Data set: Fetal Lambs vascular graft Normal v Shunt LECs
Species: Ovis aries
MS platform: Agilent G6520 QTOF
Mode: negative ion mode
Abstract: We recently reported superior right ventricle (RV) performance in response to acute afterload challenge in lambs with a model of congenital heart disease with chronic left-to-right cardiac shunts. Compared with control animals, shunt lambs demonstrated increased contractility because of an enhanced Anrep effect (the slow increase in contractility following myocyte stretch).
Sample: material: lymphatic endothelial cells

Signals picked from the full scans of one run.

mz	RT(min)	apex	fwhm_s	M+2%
458.850	5.65	2.5e3	19	-
604.695	5.65	1.9e3	8	-
464.722	5.65	1.6e3	12	-
748.643	5.65	1.5e3	8	-
676.676	5.65	1.4e3	10	-
592.668	5.65	1.4e3	15	-
996.007	5.67	3.4e3	47	-
598.801	5.67	2.7e3	9	-
176.928	5.67	2.2e3	35	-
692.682	5.67	1.8e3	14	-
604.683	5.67	1.8e3	18	-
442.836	5.67	1.7e3	17	-
668.655	5.67	1.4e3	8	-
258.849	5.67	1.4e3	13	-
502.784	5.67	1.4e3	8	-
388.711	5.67	1.3e3	10	-
350.805	5.68	4.3e3	26	-
550.719	5.68	2.9e3	14	-
664.793	5.68	1.6e3	11	-
576.756	5.68	1.5e3	20	-
490.763	5.70	4.8e3	26	-
632.722	5.70	4.1e3	26	-
512.811	5.70	3.8e3	26	-
209.005	5.70	1.6e3	17	-
668.638	5.70	1.5e3	9	-
476.754	5.70	1.5e3	7	-
278.829	5.72	2.9e3	24	-
610.678	5.72	2.7e3	23	-
488.768	5.72	2.7e3	26	-
296.838	5.72	2.0e3	26	-
552.719	5.72	1.8e3	10	-
272.880	5.72	1.7e3	13	-
546.726	5.72	1.4e3	17	-
252.830	5.72	1.3e3	11	-
244.964	5.73	2.8e3	26	-
236.884	5.73	2.0e3	26	-
556.599	5.73	2.0e3	10	-
300.990	5.73	1.7e3	24	-
360.835	5.73	1.5e3	19	-
276.061	5.73	1.4e3	23	-
842.507	5.73	1.4e3	7	-
492.762	5.75	4.1e3	26	-
606.683	5.75	3.7e3	26	-
584.637	5.75	3.3e3	24	-
500.797	5.75	2.3e3	11	-
379.083	5.75	1.9e3	18	-
904.507	5.75	1.3e3	7	-
800.436	5.77	1.9e3	10	-
793.455	5.77	1.4e3	5	-
608.679	5.78	4.3e3	26	-
242.966	5.78	4.0e3	24	-
524.682	5.78	2.5e3	23	-
470.714	5.78	2.3e3	24	-
248.837	5.78	1.7e3	26	-
548.639	5.78	1.7e3	15	-
566.583	5.78	1.7e3	12	-
342.944	5.78	1.4e3	8	-
582.639	5.80	2.9e3	17	-
352.803	5.80	2.5e3	21	-
866.009	5.80	2.4e3	41	-
820.472	5.80	1.6e3	16	-
844.508	5.80	1.5e3	11	-
136.873	5.80	1.4e3	17	-
560.842	5.82	1.7e3	17	-
350.781	5.83	4.2e3	36	-
456.810	5.83	3.6e3	17	-
127.007	5.83	3.5e3	11	-
538.799	5.83	2.9e3	14	-
1029.873	5.83	2.6e3	37	-
454.811	5.83	2.5e3	8	-
300.861	5.83	2.4e3	14	-
604.617	5.83	1.8e3	21	-
272.864	5.83	1.7e3	14	-
442.798	5.83	1.6e3	27	-
280.812	5.83	1.6e3	13	-
618.632	5.83	1.5e3	17	-
558.693	5.83	1.5e3	6	-
325.934	5.83	1.3e3	17	-
586.633	5.85	2.5e3	24	-
250.834	5.85	2.2e3	24	-
588.625	5.85	1.5e3	12	-
885.452	5.85	1.4e3	8	-
737.468	5.85	1.4e3	8	-
146.987	5.87	4.7e3	37	-
490.718	5.87	4.4e3	29	-
514.759	5.87	4.0e3	21	-
606.615	5.87	3.2e3	22	-
488.721	5.87	2.6e3	23	-
250.825	5.87	2.4e3	37	-
276.822	5.87	2.4e3	18	-
476.710	5.87	1.6e3	17	-
1143.041	5.87	1.5e3	9	-
668.572	5.87	1.5e3	14	-
594.751	5.87	1.5e3	6	-
546.670	5.87	1.4e3	14	-
96.922	5.88	4.4e3	26	-
217.007	5.88	3.5e3	7	-
1026.258	5.88	3.3e3	13	-
361.867	5.88	3.1e3	9	-
912.343	5.88	2.7e3	14	-
359.867	5.88	2.3e3	18	-
279.058	5.88	2.0e3	20	-
419.822	5.88	1.9e3	11	-
1031.977	5.88	1.8e3	35	-
765.444	5.88	1.8e3	10	-
272.876	5.88	1.7e3	9	-
254.899	5.88	1.5e3	24	-
644.591	5.88	1.4e3	17	-
234.880	5.90	4.6e3	22	-
232.883	5.90	4.2e3	26	-
468.676	5.90	4.1e3	35	-
372.824	5.90	4.1e3	24	-
582.579	5.90	2.9e3	27	-
610.613	5.90	2.6e3	21	-
430.775	5.90	2.2e3	20	-
470.673	5.90	2.2e3	35	-
279.046	5.90	2.2e3	33	-
296.824	5.90	1.8e3	12	-
552.579	5.90	1.5e3	11	-
840.403	5.90	1.4e3	12	-
608.615	5.92	3.2e3	22	-
586.570	5.92	2.6e3	30	-
500.750	5.92	1.6e3	12	-
767.445	5.93	1.7e3	9	-
492.717	5.95	3.7e3	23	-
348.786	5.95	2.6e3	32	-
278.818	5.95	2.6e3	7	-
967.171	5.95	1.9e3	11	-
818.370	5.95	1.9e3	32	-
548.586	5.95	1.6e3	24	-
973.178	5.95	1.4e3	8	-
376.821	5.97	2.8e3	19	-
488.725	5.97	2.7e3	16	-
865.897	5.97	2.5e3	36	-
679.432	5.97	2.0e3	12	-
642.531	5.97	1.4e3	18	-
807.888	5.97	1.4e3	36	-
352.779	5.98	2.8e3	35	-
526.625	5.98	2.4e3	29	-
822.331	5.98	2.2e3	12	-
816.369	5.98	1.5e3	28	-
361.841	6.00	3.7e3	37	-
192.993	6.00	2.8e3	25	-
464.685	6.00	2.0e3	16	-
363.839	6.00	1.9e3	27	-
434.799	6.00	1.7e3	11	-
649.555	6.00	1.7e3	11	-
385.881	6.00	1.7e3	21	-
1039.893	6.00	1.7e3	34	-
644.520	6.00	1.5e3	23	-
978.851	6.00	1.5e3	32	-
412.789	6.00	1.4e3	13	-
244.957	6.02	2.9e3	37	-
267.061	6.02	2.5e3	32	-
379.057	6.02	2.3e3	29	-
303.892	6.02	1.9e3	31	-
542.571	6.02	1.5e3	29	-
709.527	6.02	1.4e3	10	-
302.858	6.02	1.4e3	9	-
466.680	6.03	4.2e3	34	-
826.309	6.03	2.1e3	4	-
650.460	6.03	2.1e3	9	-
278.816	6.03	1.9e3	16	-
248.829	6.03	1.8e3	37	-
537.688	6.03	1.7e3	19	-
252.822	6.03	1.4e3	35	-
612.626	6.03	1.4e3	16	-
1131.580	6.03	1.3e3	13	-
584.574	6.05	3.6e3	28	-
879.307	6.05	1.5e3	6	-
788.358	6.05	1.5e3	12	-
572.707	6.05	1.5e3	12	-
776.365	6.05	1.4e3	37	-
675.440	6.05	1.3e3	10	-
383.885	6.05	1.3e3	27	-
243.947	6.07	2.5e3	15	-
880.913	6.07	1.6e3	32	-
414.784	6.07	1.6e3	18	-
537.685	6.07	1.6e3	26	-
1059.198	6.07	1.6e3	19	-
593.628	6.07	1.6e3	26	-
558.689	6.07	1.3e3	7	-
1003.136	6.08	1.5e3	28	-
595.634	6.08	1.5e3	29	-
769.467	6.08	1.5e3	25	-
670.599	6.08	1.4e3	25	-
605.933	6.08	1.3e3	29	-
848.287	6.08	1.3e3	5	-
243.950	6.10	2.8e3	25	-
820.356	6.10	2.0e3	32	-
245.943	6.10	1.8e3	35	-
706.411	6.10	1.6e3	10	-
762.359	6.10	1.4e3	6	-
711.525	6.10	1.3e3	28	-
550.584	6.10	1.3e3	22	-
359.842	6.12	3.0e3	36	-
464.683	6.12	1.9e3	22	-
535.685	6.12	1.8e3	37	-
421.788	6.12	1.6e3	22	-
1063.198	6.12	1.5e3	5	-
179.013	6.13	2.8e3	68	-
1175.008	6.13	2.0e3	10	-
1177.001	6.13	1.7e3	9	-
1061.203	6.13	1.7e3	23	-
272.867	6.13	1.5e3	10	-
410.727	6.13	1.4e3	13	-
302.971	6.13	1.4e3	20	-
533.671	6.13	1.4e3	7	-
187.000	6.15	2.5e3	41	-
436.818	6.15	2.3e3	37	-
419.790	6.15	2.3e3	37	-
821.320	6.15	1.9e3	16	-
782.902	6.15	1.4e3	18	-
148.990	6.15	1.4e3	19	-
301.894	6.17	2.4e3	32	-
675.437	6.17	2.3e3	15	-
996.165	6.17	2.0e3	17	-
649.556	6.17	1.8e3	8	-
788.346	6.17	1.7e3	7	-
588.551	6.17	1.5e3	13	-
916.215	6.18	2.4e3	31	-
194.877	6.18	2.1e3	253	-
707.503	6.18	1.6e3	23	-
1092.060	6.18	1.5e3	22	-
709.516	6.18	1.5e3	27	-
769.345	6.18	1.5e3	26	-
96.930	6.20	4.7e3	37	-
283.250	6.20	3.7e3	37	-
242.959	6.20	3.6e3	37	-
1173.001	6.20	1.9e3	15	-
976.159	6.20	1.7e3	32	-
130.046	6.20	1.5e3	36	-
1083.101	6.20	1.4e3	16	-
235.000	6.22	4.0e3	18	-
1117.051	6.22	3.3e3	18	-
973.162	6.22	2.4e3	19	-
802.320	6.22	2.1e3	32	-
248.962	6.22	1.9e3	27	-
978.843	6.22	1.6e3	14	-
434.814	6.22	1.5e3	12	-
217.000	6.23	3.8e3	34	-
477.741	6.23	1.9e3	32	-
705.406	6.23	1.4e3	15	-
143.111	6.23	1.4e3	33	-
795.331	6.25	5.1e3	31	-
1000.143	6.25	4.0e3	32	-
942.194	6.25	3.0e3	28	-
192.881	6.25	1.7e3	143	-
479.738	6.25	1.6e3	34	-
415.767	6.25	1.4e3	9	-
1085.074	6.27	3.1e3	28	-
967.172	6.27	3.0e3	17	-
1024.128	6.27	2.8e3	36	-
651.453	6.27	2.3e3	28	-
357.815	6.27	2.2e3	29	-
1061.085	6.27	2.1e3	24	-
1176.013	6.27	2.1e3	26	-
414.780	6.27	1.9e3	14	-
417.788	6.27	1.8e3	37	-
733.382	6.27	1.7e3	8	-
857.266	6.27	1.6e3	19	-
762.367	6.27	1.5e3	11	-
983.862	6.28	4.5e3	37	-
1145.011	6.28	4.0e3	29	-
1117.060	6.28	3.1e3	32	-
708.404	6.28	2.0e3	26	-
1009.890	6.28	1.9e3	29	-
887.343	6.28	1.8e3	41	-
591.503	6.28	1.6e3	18	-
591.612	6.28	1.5e3	32	-
964.198	6.28	1.3e3	13	-
911.224	6.30	4.4e3	29	-
971.168	6.30	4.3e3	26	-
1148.008	6.30	4.1e3	31	-
767.353	6.30	3.7e3	13	-
908.228	6.30	3.2e3	14	-
508.577	6.30	3.0e3	27	-
187.003	6.30	2.2e3	17	-
590.512	6.30	1.9e3	18	-
915.216	6.30	1.8e3	16	-
148.987	6.30	1.7e3	13	-
742.369	6.30	1.6e3	32	-
848.285	6.30	1.5e3	8	-
906.387	6.30	1.4e3	31	-
588.535	6.30	1.4e3	10	-
856.269	6.32	4.8e3	31	-
881.250	6.32	4.3e3	24	-
822.313	6.32	3.7e3	29	-
791.364	6.32	3.4e3	32	-
855.270	6.32	3.4e3	34	-
881.337	6.32	3.1e3	24	-
1114.048	6.32	2.5e3	28	-
1173.994	6.32	2.4e3	29	-
494.758	6.32	1.7e3	19	-
762.356	6.32	1.5e3	14	-
740.372	6.33	4.0e3	29	-
1115.057	6.33	3.4e3	25	-
1119.062	6.33	2.2e3	26	-
617.487	6.33	2.1e3	34	-
707.405	6.33	1.9e3	34	-
788.355	6.33	1.8e3	17	-
1120.038	6.33	1.8e3	31	-
438.818	6.33	1.7e3	13	-
1088.062	6.35	5.2e3	31	-
674.438	6.35	5.0e3	31	-
824.302	6.35	4.8e3	27	-
825.303	6.35	4.2e3	34	-
647.460	6.35	3.7e3	29	-
1087.065	6.35	3.7e3	36	-
789.374	6.35	2.9e3	37	-
821.311	6.35	2.8e3	12	-
763.360	6.35	2.8e3	32	-
412.786	6.35	1.9e3	11	-
651.566	6.35	1.5e3	12	-
372.828	6.35	1.5e3	6	-
554.705	6.35	1.5e3	12	-
823.306	6.37	4.8e3	32	-
853.274	6.37	4.4e3	32	-
679.428	6.37	3.9e3	24	-
1057.102	6.37	3.5e3	28	-
1058.091	6.37	3.5e3	32	-
943.192	6.37	2.4e3	27	45
282.238	6.37	1.9e3	37	-
589.509	6.37	1.7e3	23	-
647.549	6.37	1.7e3	27	-
196.873	6.37	1.6e3	33	-
855.874	6.37	1.6e3	23	-
136.877	6.37	1.5e3	31	-
799.323	6.37	1.4e3	21	-
966.172	6.38	4.7e3	29	-
1144.016	6.38	4.6e3	34	-
969.171	6.38	4.4e3	34	-
388.683	6.38	4.2e3	36	-
1032.109	6.38	4.2e3	29	-
649.456	6.38	4.1e3	32	-
650.454	6.38	3.7e3	22	-
908.238	6.38	3.4e3	32	-
624.473	6.38	3.4e3	26	-
797.325	6.38	3.2e3	31	-
885.244	6.38	2.8e3	11	-
768.350	6.38	2.7e3	27	-
274.780	6.38	2.5e3	37	-
885.340	6.38	2.5e3	11	-
248.966	6.38	2.4e3	9	-
614.493	6.38	2.3e3	32	-
1034.107	6.38	2.2e3	32	-
127.056	6.38	2.1e3	37	-
1055.115	6.38	1.9e3	26	-
904.395	6.38	1.8e3	34	-
416.775	6.38	1.8e3	36	-
1150.003	6.38	1.7e3	29	-
1113.083	6.38	1.7e3	11	-
302.972	6.38	1.6e3	7	-
450.631	6.38	1.4e3	24	-
767.456	6.38	1.3e3	9	-
995.879	6.40	5.2e3	36	-
882.249	6.40	4.7e3	29	-
850.282	6.40	4.5e3	32	-
279.220	6.40	4.5e3	36	-
1084.076	6.40	4.0e3	32	-
1090.060	6.40	3.4e3	31	-
732.391	6.40	3.4e3	34	-
883.337	6.40	3.3e3	26	-
998.149	6.40	3.3e3	32	-
1056.099	6.40	2.9e3	25	-
880.258	6.40	2.9e3	31	-
300.977	6.40	2.5e3	6	-
943.205	6.40	2.4e3	17	-
646.473	6.40	2.3e3	27	-
1173.011	6.40	2.2e3	16	-
252.893	6.40	2.1e3	37	-
1177.005	6.40	2.0e3	9	-
938.210	6.40	1.8e3	19	-
390.682	6.40	1.7e3	17	-
1033.847	6.40	1.6e3	32	-
305.201	6.40	1.5e3	25	-
707.498	6.40	1.3e3	4	-
566.525	6.42	5.2e3	32	-
648.459	6.42	4.7e3	29	-
766.353	6.42	4.3e3	29	-
764.356	6.42	3.9e3	28	-
1001.144	6.42	3.8e3	27	-
913.222	6.42	3.6e3	34	-
1059.096	6.42	3.4e3	32	-
941.201	6.42	3.3e3	32	-
1116.041	6.42	3.1e3	32	-
267.064	6.42	3.0e3	6	-
958.840	6.42	2.9e3	26	-
1031.112	6.42	2.5e3	32	-
787.376	6.42	2.3e3	36	-
827.294	6.42	2.2e3	29	-
151.058	6.42	2.2e3	15	-
649.549	6.42	2.0e3	13	-
332.730	6.42	1.8e3	32	-
651.558	6.42	1.7e3	23	-
1004.140	6.42	1.3e3	11	-
705.494	6.45	1.5e3	27	-
763.450	6.47	2.8e3	8	-
733.472	6.47	1.5e3	8	-
221.021	6.48	4.2e3	5	-
